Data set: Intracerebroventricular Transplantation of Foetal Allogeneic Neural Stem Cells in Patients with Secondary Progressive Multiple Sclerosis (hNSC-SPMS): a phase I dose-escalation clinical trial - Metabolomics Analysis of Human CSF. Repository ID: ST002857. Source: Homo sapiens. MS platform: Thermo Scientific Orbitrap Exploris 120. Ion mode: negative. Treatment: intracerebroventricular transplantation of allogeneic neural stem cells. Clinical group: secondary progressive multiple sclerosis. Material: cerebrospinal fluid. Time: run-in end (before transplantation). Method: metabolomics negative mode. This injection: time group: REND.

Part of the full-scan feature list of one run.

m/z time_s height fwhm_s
132.868 217 1.2e6 18
123.902 217 1.1e6 10
134.865 217 6.9e5 12
136.863 217 3.0e5 3
158.871 217 2.0e5 5
256.846 217 1.1e5 4
748.148 218 8.1e5 2
803.087 218 8.0e5 2
126.965 218 5.5e5 36
160.868 218 1.0e5 3
685.152 218 8.6e5 2
667.141 218 5.2e5 2
677.105 218 9.4e4 1
505.051 218 4.6e5 2
125.899 218 3.7e5 6
523.062 218 1.3e5 3
874.491 218 1.3e5 4
969.225 218 1.0e5 6
656.160 218 7.9e4 2
391.306 218 6.0e5 12
295.264 218 2.0e5 3
248.582 218 1.4e5 2
281.249 218 1.2e5 5
112.988 218 1.1e5 3
474.388 218 9.8e4 5
240.081 218 8.5e4 2
142.020 218 8.2e4 2
367.270 218 7.9e4 10
656.070 218 7.7e4 2
237.098 218 7.1e4 3
84.951 218 6.8e4 2
806.135 219 7.3e5 2
861.074 219 3.7e5 2
417.341 219 2.7e5 3
954.233 219 2.0e5 4
837.130 219 1.1e5 1
535.403 219 1.0e5 2
376.279 219 9.6e4 1
71.014 219 9.5e4 3
449.341 219 9.1e4 3
147.947 219 7.9e4 3
227.041 219 7.4e4 4
673.120 219 7.0e4 1
114.936 219 3.1e5 9
351.203 219 2.1e5 8
653.089 219 1.7e5 3
449.295 219 1.2e5 2
535.413 219 9.8e4 3
171.103 219 9.2e4 2
300.044 219 8.3e4 3
227.202 219 8.2e4 4
376.297 219 6.1e5 4
65.015 219 5.4e5 3
803.106 219 3.2e5 2
366.222 219 1.6e5 5
240.077 219 1.5e5 2
835.132 219 1.4e5 4
873.107 219 1.0e5 4
734.116 219 1.0e5 1
655.069 219 1.0e5 2
872.109 219 9.8e4 5
171.139 219 8.2e4 2
582.141 219 7.0e4 2
159.942 219 2.8e5 7
92.022 219 2.3e5 3
374.045 219 1.0e5 2
157.123 219 9.2e4 2
748.133 220 6.0e5 2
804.106 220 3.3e5 3
731.067 220 3.1e5 2
655.159 220 1.5e5 3
147.959 220 1.3e5 3
903.525 220 1.2e5 3
253.217 220 1.1e5 3
129.056 220 1.1e5 11
115.004 220 1.0e5 3
468.289 220 1.0e5 3
372.294 220 6.9e4 2
858.093 220 3.4e5 2
857.093 220 3.3e5 2
201.957 220 2.8e5 8
733.119 220 2.7e5 2
166.994 220 2.4e5 10
169.834 220 1.4e5 6
121.030 220 9.5e4 4
367.215 220 7.8e4 2
821.117 220 4.7e5 2
859.091 220 3.8e5 3
732.118 220 3.0e5 2
823.115 220 2.4e5 2
599.060 220 2.0e5 2
879.086 221 1.4e6 2
824.146 221 1.0e6 2
761.149 221 5.6e5 2
717.105 221 2.3e5 1
581.050 221 2.2e5 2
467.287 221 4.3e5 9
731.121 221 3.1e5 2
160.943 221 2.1e5 4
93.001 221 1.9e5 4
